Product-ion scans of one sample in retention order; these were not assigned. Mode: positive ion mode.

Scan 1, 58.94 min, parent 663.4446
strong (>30%): 495.2593 551.3204
medium (5-30%): 439.1973 607.3823

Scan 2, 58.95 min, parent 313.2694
strong (>30%): 313.2698
medium (5-30%): 95.0845 109.0999 257.2441
weak (<5%): 97.1001 103.0742 111.1157 117.0897 123.1154 125.1311 137.1307 151.1464 165.1619 221.2227 239.2338

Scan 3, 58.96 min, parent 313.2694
strong (>30%): 239.1840 257.2344
medium (5-30%): 81.0594 95.1341 109.1145 123.1214 137.0633 139.1439 151.1543 221.2166
weak (<5%): 165.1401

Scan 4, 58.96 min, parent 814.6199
strong (>30%): 183.9978
medium (5-30%): 629.8079 690.5758 691.5963 692.2407 771.8176 796.6066 814.6321
weak (<5%): 550.6343

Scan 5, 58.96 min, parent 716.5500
strong (>30%): 339.2848
medium (5-30%): 184.0708 378.2718

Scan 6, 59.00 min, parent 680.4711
strong (>30%): 598.9487 619.5327 636.1533 668.1489 671.3461
medium (5-30%): 205.1466 394.4679

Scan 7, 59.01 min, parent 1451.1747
strong (>30%): 482.0369 603.6837 733.6705 746.6796 747.6933 1249.0575
medium (5-30%): 391.2545 500.2423 590.8895 605.7615 606.4820 692.8457 703.8434 704.5560 705.5559 730.0077 730.7198 748.7633 749.6400 761.8282 763.5651 902.0487 929.7048 931.7050 1108.9631 1168.8368 1234.8989 1315.4280 1432.5802
weak (<5%): 930.8120

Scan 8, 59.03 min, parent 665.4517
strong (>30%): 496.2622 497.2653 553.3262
medium (5-30%): 440.2004 441.2031 495.2595 552.3235 609.3888

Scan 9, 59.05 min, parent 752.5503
strong (>30%): 392.3236
medium (5-30%): 361.3058 734.6271

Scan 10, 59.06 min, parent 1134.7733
strong (>30%): 983.9773 1116.9197
medium (5-30%): 264.2062 629.9141 972.7863
weak (<5%): 701.3132

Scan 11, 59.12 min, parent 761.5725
strong (>30%): 184.1413 185.0759 591.3500 637.7184
medium (5-30%): 259.9506 338.9250 523.5540 615.8103

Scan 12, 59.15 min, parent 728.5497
strong (>30%): 337.2691
medium (5-30%): 95.0843 109.0998 294.3114 339.2845 364.2564 365.3000 392.2870
weak (<5%): 390.2715

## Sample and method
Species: Homo sapiens
Acquired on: LTQ Orbitrap Velos
Study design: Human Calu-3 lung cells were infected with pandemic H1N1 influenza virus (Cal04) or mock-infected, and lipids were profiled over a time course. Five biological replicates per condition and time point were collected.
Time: 48 h
Material: cultured lung cells, lipid extract
Strain: Calu-3
Method: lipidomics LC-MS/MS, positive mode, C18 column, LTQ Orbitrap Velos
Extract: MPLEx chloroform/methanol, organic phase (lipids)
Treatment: mock infection
Study: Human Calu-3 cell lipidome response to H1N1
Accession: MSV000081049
